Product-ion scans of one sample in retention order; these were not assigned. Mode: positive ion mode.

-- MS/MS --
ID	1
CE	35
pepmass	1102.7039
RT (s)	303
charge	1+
• x = 339.134 | int = 57
• x = 391.171 | int = 45
• x = 485.266 | int = 250
• x = 486.325 | int = 246
• x = 487.233 | int = 52
• x = 607.235 | int = 105
• x = 608.440 | int = 117
• x = 633.489 | int = 42
• x = 647.232 | int = 237
• x = 648.279 | int = 229
• x = 665.236 | int = 772
• x = 666.323 | int = 999
• x = 891.486 | int = 46
• x = 892.322 | int = 111
• x = 893.306 | int = 101
• x = 971.465 | int = 70
• x = 989.426 | int = 70
• x = 1043.268 | int = 47
• x = 1044.513 | int = 263
• x = 1074.374 | int = 53
• x = 1083.779 | int = 97
• x = 1084.604 | int = 542

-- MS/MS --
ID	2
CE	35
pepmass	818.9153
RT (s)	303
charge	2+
• x = 472.194 | int = 81
• x = 665.835 | int = 99
• x = 679.781 | int = 298
• x = 680.639 | int = 299
• x = 722.576 | int = 143
• x = 736.593 | int = 695
• x = 737.533 | int = 99
• x = 744.589 | int = 172
• x = 778.081 | int = 518
• x = 778.909 | int = 107
• x = 786.622 | int = 999
• x = 787.478 | int = 121
• x = 801.134 | int = 199
• x = 802.043 | int = 78
• x = 994.378 | int = 88
• x = 1065.461 | int = 156
• x = 1066.423 | int = 83
• x = 1164.559 | int = 379
• x = 1165.541 | int = 214
• x = 1221.572 | int = 114
• x = 1222.532 | int = 79
• x = 1358.574 | int = 71

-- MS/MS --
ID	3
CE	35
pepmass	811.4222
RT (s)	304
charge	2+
• x = 666.259 | int = 129
• x = 666.927 | int = 41
• x = 680.254 | int = 482
• x = 680.930 | int = 146
• x = 723.047 | int = 154
• x = 727.767 | int = 38
• x = 728.448 | int = 32
• x = 736.781 | int = 999
• x = 737.457 | int = 282
• x = 788.467 | int = 240
• x = 793.529 | int = 114
• x = 802.103 | int = 47
• x = 994.487 | int = 28
• x = 995.446 | int = 44
• x = 1065.481 | int = 46
• x = 1066.485 | int = 69
• x = 1164.634 | int = 97
• x = 1165.532 | int = 144
• x = 1166.545 | int = 47
• x = 1221.523 | int = 30
• x = 1222.584 | int = 74
• x = 1223.610 | int = 27

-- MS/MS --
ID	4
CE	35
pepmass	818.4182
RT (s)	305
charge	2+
• x = 442.001 | int = 58
• x = 472.248 | int = 79
• x = 571.276 | int = 61
• x = 666.017 | int = 192
• x = 680.042 | int = 559
• x = 722.605 | int = 114
• x = 736.269 | int = 465
• x = 736.918 | int = 220
• x = 744.275 | int = 91
• x = 777.815 | int = 400
• x = 778.434 | int = 186
• x = 786.576 | int = 999
• x = 800.819 | int = 93
• x = 801.640 | int = 124
• x = 808.372 | int = 82
• x = 994.493 | int = 109
• x = 1065.433 | int = 193
• x = 1066.553 | int = 58
• x = 1164.439 | int = 401
• x = 1165.560 | int = 157
• x = 1221.572 | int = 182
• x = 1358.701 | int = 60

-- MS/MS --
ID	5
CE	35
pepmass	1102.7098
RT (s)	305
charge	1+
• x = 339.126 | int = 69
• x = 391.195 | int = 45
• x = 485.255 | int = 211
• x = 486.338 | int = 221
• x = 487.335 | int = 70
• x = 504.237 | int = 56
• x = 607.302 | int = 100
• x = 608.327 | int = 91
• x = 647.444 | int = 280
• x = 648.268 | int = 245
• x = 665.266 | int = 877
• x = 666.307 | int = 999
• x = 713.475 | int = 48
• x = 746.409 | int = 53
• x = 891.400 | int = 67
• x = 892.472 | int = 96
• x = 893.365 | int = 75
• x = 971.407 | int = 77
• x = 989.540 | int = 68
• x = 1044.450 | int = 224
• x = 1083.742 | int = 136
• x = 1084.642 | int = 389

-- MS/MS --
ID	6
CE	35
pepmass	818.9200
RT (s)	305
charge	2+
• x = 665.836 | int = 98
• x = 680.031 | int = 557
• x = 688.083 | int = 74
• x = 722.474 | int = 139
• x = 736.568 | int = 711
• x = 737.396 | int = 88
• x = 744.240 | int = 104
• x = 744.961 | int = 92
• x = 777.826 | int = 382
• x = 778.620 | int = 256
• x = 786.613 | int = 999
• x = 787.417 | int = 164
• x = 800.731 | int = 89
• x = 801.474 | int = 71
• x = 994.463 | int = 108
• x = 1065.387 | int = 185
• x = 1066.493 | int = 73
• x = 1164.512 | int = 442
• x = 1165.515 | int = 221
• x = 1221.541 | int = 152
• x = 1222.549 | int = 83
• x = 1358.542 | int = 72

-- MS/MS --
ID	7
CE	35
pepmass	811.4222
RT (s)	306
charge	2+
• x = 308.260 | int = 32
• x = 666.233 | int = 124
• x = 666.874 | int = 43
• x = 680.376 | int = 598
• x = 681.474 | int = 32
• x = 722.470 | int = 37
• x = 723.204 | int = 155
• x = 727.993 | int = 81
• x = 736.797 | int = 999
• x = 737.408 | int = 309
• x = 738.027 | int = 58
• x = 788.366 | int = 191
• x = 789.168 | int = 77
• x = 793.352 | int = 48
• x = 793.998 | int = 94
• x = 995.485 | int = 37
• x = 1065.549 | int = 57
• x = 1066.453 | int = 66
• x = 1164.497 | int = 88
• x = 1165.512 | int = 193
• x = 1166.502 | int = 70
• x = 1222.645 | int = 65

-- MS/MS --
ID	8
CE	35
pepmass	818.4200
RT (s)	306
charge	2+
• x = 472.216 | int = 137
• x = 665.810 | int = 162
• x = 666.511 | int = 129
• x = 680.019 | int = 948
• x = 687.855 | int = 146
• x = 722.404 | int = 206
• x = 736.294 | int = 814
• x = 736.957 | int = 308
• x = 744.533 | int = 244
• x = 777.780 | int = 670
• x = 778.401 | int = 310
• x = 786.328 | int = 999
• x = 786.935 | int = 701
• x = 801.143 | int = 278
• x = 994.409 | int = 192
• x = 1065.453 | int = 323
• x = 1066.438 | int = 127
• x = 1136.517 | int = 127
• x = 1164.547 | int = 767
• x = 1165.559 | int = 290
• x = 1221.554 | int = 276
• x = 1222.610 | int = 128

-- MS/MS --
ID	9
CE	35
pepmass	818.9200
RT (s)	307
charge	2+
• x = 472.211 | int = 66
• x = 666.044 | int = 166
• x = 680.055 | int = 588
• x = 688.046 | int = 97
• x = 722.609 | int = 110
• x = 736.589 | int = 628
• x = 744.211 | int = 77
• x = 744.969 | int = 73
• x = 777.816 | int = 240
• x = 778.525 | int = 219
• x = 786.576 | int = 999
• x = 787.448 | int = 147
• x = 800.888 | int = 79
• x = 801.600 | int = 125
• x = 808.425 | int = 75
• x = 994.420 | int = 125
• x = 1065.410 | int = 130
• x = 1066.521 | int = 80
• x = 1164.526 | int = 359
• x = 1165.524 | int = 188
• x = 1221.387 | int = 140
• x = 1222.556 | int = 75

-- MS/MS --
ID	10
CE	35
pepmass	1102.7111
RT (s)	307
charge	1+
• x = 339.144 | int = 61
• x = 340.134 | int = 53
• x = 485.203 | int = 134
• x = 486.180 | int = 198
• x = 487.206 | int = 83
• x = 514.118 | int = 54
• x = 536.321 | int = 47
• x = 599.268 | int = 64
• x = 607.328 | int = 76
• x = 608.498 | int = 147
• x = 633.403 | int = 56
• x = 647.333 | int = 200
• x = 648.320 | int = 270
• x = 665.301 | int = 611
• x = 666.268 | int = 999
• x = 874.600 | int = 59
• x = 892.350 | int = 110
• x = 893.208 | int = 68
• x = 971.579 | int = 87
• x = 989.410 | int = 120
• x = 1044.356 | int = 303
• x = 1084.577 | int = 495

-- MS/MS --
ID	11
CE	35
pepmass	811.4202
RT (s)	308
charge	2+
• x = 666.141 | int = 133
• x = 666.830 | int = 38
• x = 671.567 | int = 30
• x = 680.214 | int = 471
• x = 680.994 | int = 148
• x = 722.734 | int = 91
• x = 723.373 | int = 38
• x = 728.159 | int = 88
• x = 736.762 | int = 999
• x = 737.477 | int = 351
• x = 788.447 | int = 202
• x = 793.654 | int = 76
• x = 794.428 | int = 29
• x = 802.098 | int = 31
• x = 995.475 | int = 35
• x = 1065.421 | int = 45
• x = 1066.465 | int = 45
• x = 1164.591 | int = 95
• x = 1165.532 | int = 206
• x = 1166.568 | int = 77
• x = 1221.714 | int = 38
• x = 1222.536 | int = 65

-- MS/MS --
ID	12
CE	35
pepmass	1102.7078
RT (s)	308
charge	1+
• x = 339.317 | int = 84
• x = 357.240 | int = 47
• x = 391.240 | int = 64
• x = 485.333 | int = 235
• x = 486.294 | int = 181
• x = 487.218 | int = 79
• x = 536.342 | int = 49
• x = 608.364 | int = 143
• x = 647.297 | int = 283
• x = 648.379 | int = 316
• x = 665.226 | int = 873
• x = 666.242 | int = 999
• x = 746.625 | int = 66
• x = 876.399 | int = 47
• x = 892.449 | int = 105
• x = 893.432 | int = 128
• x = 971.469 | int = 80
• x = 989.569 | int = 65
• x = 1043.708 | int = 50
• x = 1044.415 | int = 279
• x = 1074.541 | int = 43
• x = 1084.601 | int = 502

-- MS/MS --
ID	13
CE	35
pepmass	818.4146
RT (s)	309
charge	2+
• x = 472.393 | int = 77
• x = 665.998 | int = 161
• x = 679.880 | int = 405
• x = 680.480 | int = 139
• x = 688.114 | int = 61
• x = 722.604 | int = 124
• x = 736.276 | int = 460
• x = 736.891 | int = 274
• x = 744.277 | int = 110
• x = 777.870 | int = 347
• x = 778.491 | int = 158
• x = 786.588 | int = 999
• x = 801.118 | int = 174
• x = 808.376 | int = 50
• x = 994.369 | int = 104
• x = 1065.411 | int = 166
• x = 1066.475 | int = 64
• x = 1164.514 | int = 445
• x = 1165.534 | int = 162
• x = 1221.536 | int = 130
• x = 1222.564 | int = 64
• x = 1358.502 | int = 77

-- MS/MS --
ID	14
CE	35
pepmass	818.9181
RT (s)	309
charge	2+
• x = 472.311 | int = 92
• x = 666.078 | int = 182
• x = 680.032 | int = 550
• x = 681.022 | int = 58
• x = 722.619 | int = 81
• x = 736.496 | int = 775
• x = 737.405 | int = 103
• x = 744.222 | int = 100
• x = 744.906 | int = 65
• x = 778.050 | int = 489
• x = 786.643 | int = 999
• x = 787.546 | int = 95
• x = 801.071 | int = 159
• x = 994.405 | int = 120
• x = 995.442 | int = 63
• x = 1065.405 | int = 161
• x = 1066.488 | int = 69
• x = 1164.533 | int = 364
• x = 1165.566 | int = 226
• x = 1221.465 | int = 118
• x = 1222.543 | int = 75
• x = 1358.558 | int = 89

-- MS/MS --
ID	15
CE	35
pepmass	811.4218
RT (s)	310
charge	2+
• x = 665.700 | int = 27
• x = 666.502 | int = 113
• x = 679.989 | int = 144
• x = 680.710 | int = 372
• x = 722.966 | int = 124
• x = 728.037 | int = 53
• x = 736.940 | int = 999
• x = 737.975 | int = 34
• x = 788.269 | int = 109
• x = 789.040 | int = 49
• x = 793.551 | int = 85
• x = 794.542 | int = 36
• x = 801.853 | int = 26
• x = 995.501 | int = 24
• x = 1065.394 | int = 25
• x = 1066.454 | int = 65
• x = 1164.524 | int = 77
• x = 1165.509 | int = 157
• x = 1166.518 | int = 54
• x = 1221.855 | int = 22
• x = 1222.588 | int = 45
• x = 1223.454 | int = 24

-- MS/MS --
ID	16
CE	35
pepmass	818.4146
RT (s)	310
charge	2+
• x = 472.216 | int = 86
• x = 666.016 | int = 183
• x = 680.026 | int = 477
• x = 687.768 | int = 67
• x = 722.372 | int = 78
• x = 722.975 | int = 74
• x = 727.585 | int = 65
• x = 736.284 | int = 409
• x = 736.971 | int = 224
• x = 744.542 | int = 137
• x = 777.722 | int = 256
• x = 778.339 | int = 117
• x = 786.581 | int = 999
• x = 801.217 | int = 110
• x = 994.386 | int = 99
• x = 1065.432 | int = 147
• x = 1066.527 | int = 61
• x = 1164.520 | int = 424
• x = 1165.613 | int = 149
• x = 1221.458 | int = 143
• x = 1222.532 | int = 82
• x = 1358.426 | int = 61

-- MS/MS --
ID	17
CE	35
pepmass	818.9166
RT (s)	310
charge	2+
• x = 472.244 | int = 86
• x = 665.959 | int = 135
• x = 680.083 | int = 477
• x = 722.654 | int = 136
• x = 736.516 | int = 701
• x = 737.464 | int = 63
• x = 744.279 | int = 61
• x = 744.983 | int = 70
• x = 777.832 | int = 308
• x = 778.538 | int = 254
• x = 786.595 | int = 999
• x = 787.478 | int = 134
• x = 801.026 | int = 159
• x = 801.668 | int = 88
• x = 808.375 | int = 66
• x = 994.423 | int = 117
• x = 1065.489 | int = 133
• x = 1066.528 | int = 98
• x = 1164.504 | int = 304
• x = 1165.500 | int = 184
• x = 1221.508 | int = 142
• x = 1222.597 | int = 65

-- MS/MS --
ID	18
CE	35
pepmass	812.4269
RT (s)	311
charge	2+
• x = 666.973 | int = 183
• x = 680.574 | int = 502
• x = 681.443 | int = 483
• x = 723.191 | int = 104
• x = 723.979 | int = 128
• x = 728.472 | int = 53
• x = 737.276 | int = 938
• x = 738.063 | int = 999
• x = 789.442 | int = 416
• x = 794.466 | int = 139
• x = 795.183 | int = 90
• x = 803.063 | int = 78
• x = 995.462 | int = 40
• x = 996.427 | int = 38
• x = 1066.570 | int = 47
• x = 1067.484 | int = 58
• x = 1165.444 | int = 131
• x = 1166.489 | int = 159
• x = 1167.507 | int = 152
• x = 1222.647 | int = 58
• x = 1223.527 | int = 54
• x = 1224.472 | int = 117

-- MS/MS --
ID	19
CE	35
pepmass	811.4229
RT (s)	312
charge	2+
• x = 666.218 | int = 107
• x = 666.968 | int = 39
• x = 680.208 | int = 440
• x = 681.020 | int = 197
• x = 722.796 | int = 92
• x = 723.537 | int = 60
• x = 728.085 | int = 38
• x = 736.848 | int = 999
• x = 737.602 | int = 244
• x = 788.280 | int = 185
• x = 788.956 | int = 126
• x = 793.516 | int = 91
• x = 794.413 | int = 37
• x = 802.195 | int = 52
• x = 995.479 | int = 46
• x = 1065.420 | int = 45
• x = 1066.501 | int = 74
• x = 1164.507 | int = 78
• x = 1165.531 | int = 215
• x = 1166.592 | int = 60
• x = 1222.520 | int = 65
• x = 1223.612 | int = 35

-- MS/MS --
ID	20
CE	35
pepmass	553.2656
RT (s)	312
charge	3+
• x = 425.941 | int = 150
• x = 451.480 | int = 174
• x = 457.206 | int = 358
• x = 473.652 | int = 145
• x = 481.362 | int = 243
• x = 529.450 | int = 161
• x = 531.941 | int = 176
• x = 533.588 | int = 201
• x = 538.403 | int = 238
• x = 541.970 | int = 392
• x = 575.438 | int = 234
• x = 621.703 | int = 118
• x = 622.389 | int = 162
• x = 632.038 | int = 442
• x = 676.490 | int = 301
• x = 681.928 | int = 145
• x = 690.463 | int = 999
• x = 691.362 | int = 205
• x = 701.619 | int = 302
• x = 732.836 | int = 165
• x = 733.539 | int = 192
• x = 746.998 | int = 195

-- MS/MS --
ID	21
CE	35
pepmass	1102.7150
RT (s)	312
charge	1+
• x = 339.020 | int = 52
• x = 391.275 | int = 54
• x = 485.335 | int = 199
• x = 486.386 | int = 177
• x = 504.237 | int = 78
• x = 536.217 | int = 44
• x = 537.108 | int = 45
• x = 607.353 | int = 75
• x = 608.381 | int = 107
• x = 647.251 | int = 163
• x = 648.252 | int = 253
• x = 665.235 | int = 625
• x = 666.347 | int = 999
• x = 746.372 | int = 42
• x = 892.363 | int = 112
• x = 893.390 | int = 68
• x = 971.548 | int = 58
• x = 989.316 | int = 61
• x = 1044.546 | int = 251
• x = 1074.380 | int = 45
• x = 1083.985 | int = 81
• x = 1084.644 | int = 404

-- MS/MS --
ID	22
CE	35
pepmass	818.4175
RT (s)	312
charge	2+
• x = 439.967 | int = 53
• x = 472.183 | int = 60
• x = 571.164 | int = 48
• x = 665.973 | int = 188
• x = 679.995 | int = 473
• x = 688.029 | int = 107
• x = 722.533 | int = 94
• x = 736.271 | int = 420
• x = 736.907 | int = 222
• x = 744.324 | int = 148
• x = 777.900 | int = 491
• x = 786.585 | int = 999
• x = 800.562 | int = 60
• x = 801.197 | int = 105
• x = 994.490 | int = 49
• x = 1065.376 | int = 147
• x = 1066.568 | int = 62
• x = 1164.479 | int = 403
• x = 1165.651 | int = 136
• x = 1221.505 | int = 120
• x = 1222.624 | int = 67
• x = 1358.443 | int = 67

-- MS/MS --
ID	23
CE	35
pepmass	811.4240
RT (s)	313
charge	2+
• x = 666.188 | int = 117
• x = 666.932 | int = 58
• x = 680.245 | int = 479
• x = 680.945 | int = 151
• x = 722.794 | int = 167
• x = 723.509 | int = 56
• x = 727.851 | int = 42
• x = 728.522 | int = 41
• x = 736.784 | int = 999
• x = 737.473 | int = 350
• x = 788.531 | int = 211
• x = 793.285 | int = 40
• x = 794.096 | int = 89
• x = 994.472 | int = 32
• x = 1065.550 | int = 43
• x = 1066.496 | int = 89
• x = 1164.530 | int = 96
• x = 1165.556 | int = 192
• x = 1166.474 | int = 74
• x = 1221.701 | int = 54
• x = 1222.541 | int = 77
• x = 1223.589 | int = 36

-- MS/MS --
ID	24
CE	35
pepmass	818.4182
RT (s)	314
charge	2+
• x = 472.254 | int = 69
• x = 642.267 | int = 43
• x = 666.004 | int = 188
• x = 680.017 | int = 453
• x = 687.676 | int = 72
• x = 722.614 | int = 141
• x = 736.500 | int = 705
• x = 744.189 | int = 120
• x = 777.442 | int = 73
• x = 778.067 | int = 492
• x = 786.576 | int = 999
• x = 800.763 | int = 74
• x = 801.516 | int = 74
• x = 808.365 | int = 47
• x = 994.419 | int = 140
• x = 1065.415 | int = 159
• x = 1066.404 | int = 45
• x = 1164.521 | int = 409
• x = 1165.455 | int = 190
• x = 1221.455 | int = 160
• x = 1222.626 | int = 62
• x = 1358.524 | int = 72

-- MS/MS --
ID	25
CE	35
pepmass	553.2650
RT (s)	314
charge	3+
• x = 425.938 | int = 329
• x = 451.416 | int = 273
• x = 457.209 | int = 243
• x = 460.706 | int = 199
• x = 481.119 | int = 197
• x = 532.082 | int = 206
• x = 533.312 | int = 269
• x = 538.441 | int = 291
• x = 541.917 | int = 666
• x = 575.300 | int = 358
• x = 576.037 | int = 354
• x = 621.742 | int = 269
• x = 622.490 | int = 210
• x = 632.048 | int = 815
• x = 676.577 | int = 515
• x = 681.644 | int = 228
• x = 690.300 | int = 999
• x = 691.051 | int = 909
• x = 701.533 | int = 415
• x = 732.867 | int = 250
• x = 733.574 | int = 260
• x = 747.526 | int = 195

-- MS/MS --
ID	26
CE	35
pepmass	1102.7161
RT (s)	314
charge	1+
• x = 339.250 | int = 72
• x = 485.319 | int = 204
• x = 486.248 | int = 153
• x = 487.350 | int = 73
• x = 607.386 | int = 94
• x = 608.436 | int = 71
• x = 647.358 | int = 220
• x = 648.250 | int = 377
• x = 665.259 | int = 646
• x = 666.276 | int = 999
• x = 713.321 | int = 64
• x = 745.461 | int = 55
• x = 860.603 | int = 67
• x = 892.478 | int = 118
• x = 893.470 | int = 112
• x = 971.434 | int = 92
• x = 989.422 | int = 54
• x = 1043.678 | int = 51
• x = 1044.396 | int = 359
• x = 1074.551 | int = 53
• x = 1084.020 | int = 54
• x = 1084.644 | int = 376

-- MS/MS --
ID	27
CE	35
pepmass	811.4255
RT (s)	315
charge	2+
• x = 308.222 | int = 21
• x = 666.462 | int = 108
• x = 679.821 | int = 91
• x = 680.523 | int = 436
• x = 681.489 | int = 22
• x = 722.967 | int = 119
• x = 728.139 | int = 52
• x = 736.931 | int = 999
• x = 737.989 | int = 48
• x = 788.308 | int = 121
• x = 788.975 | int = 54
• x = 793.571 | int = 65
• x = 794.460 | int = 31
• x = 802.088 | int = 43
• x = 995.527 | int = 29
• x = 1065.525 | int = 27
• x = 1066.566 | int = 52
• x = 1164.567 | int = 58
• x = 1165.538 | int = 164
• x = 1166.496 | int = 36
• x = 1221.681 | int = 28
• x = 1222.558 | int = 61

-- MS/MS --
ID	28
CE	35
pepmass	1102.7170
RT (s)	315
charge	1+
• x = 339.299 | int = 61
• x = 391.191 | int = 53
• x = 485.277 | int = 148
• x = 486.210 | int = 193
• x = 487.191 | int = 58
• x = 536.211 | int = 36
• x = 607.250 | int = 90
• x = 608.194 | int = 74
• x = 647.316 | int = 176
• x = 648.262 | int = 301
• x = 665.231 | int = 674
• x = 666.320 | int = 999
• x = 746.233 | int = 55
• x = 834.327 | int = 40
• x = 892.534 | int = 38
• x = 893.388 | int = 65
• x = 971.484 | int = 73
• x = 989.590 | int = 39
• x = 1044.101 | int = 124
• x = 1044.710 | int = 156
• x = 1074.480 | int = 50
• x = 1084.653 | int = 603

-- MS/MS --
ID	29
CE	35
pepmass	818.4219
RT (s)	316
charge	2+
• x = 472.183 | int = 68
• x = 665.739 | int = 156
• x = 666.538 | int = 64
• x = 679.768 | int = 287
• x = 680.373 | int = 194
• x = 722.313 | int = 71
• x = 736.429 | int = 666
• x = 744.311 | int = 103
• x = 777.775 | int = 386
• x = 778.459 | int = 155
• x = 786.615 | int = 999
• x = 800.773 | int = 65
• x = 801.581 | int = 119
• x = 808.347 | int = 65
• x = 994.458 | int = 128
• x = 1065.389 | int = 200
• x = 1066.442 | int = 64
• x = 1164.511 | int = 376
• x = 1165.620 | int = 176
• x = 1221.435 | int = 139
• x = 1222.552 | int = 93
• x = 1358.451 | int = 58

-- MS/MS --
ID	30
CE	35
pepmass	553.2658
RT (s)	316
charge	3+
• x = 425.720 | int = 184
• x = 451.446 | int = 169
• x = 456.894 | int = 151
• x = 466.585 | int = 145
• x = 481.351 | int = 139
• x = 527.677 | int = 144
• x = 529.448 | int = 156
• x = 532.026 | int = 213
• x = 533.401 | int = 246
• x = 538.503 | int = 284
• x = 541.779 | int = 387
• x = 575.520 | int = 408
• x = 621.867 | int = 237
• x = 632.025 | int = 605
• x = 676.566 | int = 411
• x = 677.584 | int = 138
• x = 681.525 | int = 133
• x = 690.555 | int = 999
• x = 691.316 | int = 150
• x = 701.435 | int = 428
• x = 733.029 | int = 289
• x = 746.986 | int = 142

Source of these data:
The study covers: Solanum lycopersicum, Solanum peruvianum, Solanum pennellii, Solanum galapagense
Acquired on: LTQ-FT (Thermo Fisher Scientific)
This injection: cultivar: LA1408; organism: Solanum galapagense; tissue: fruit
Project: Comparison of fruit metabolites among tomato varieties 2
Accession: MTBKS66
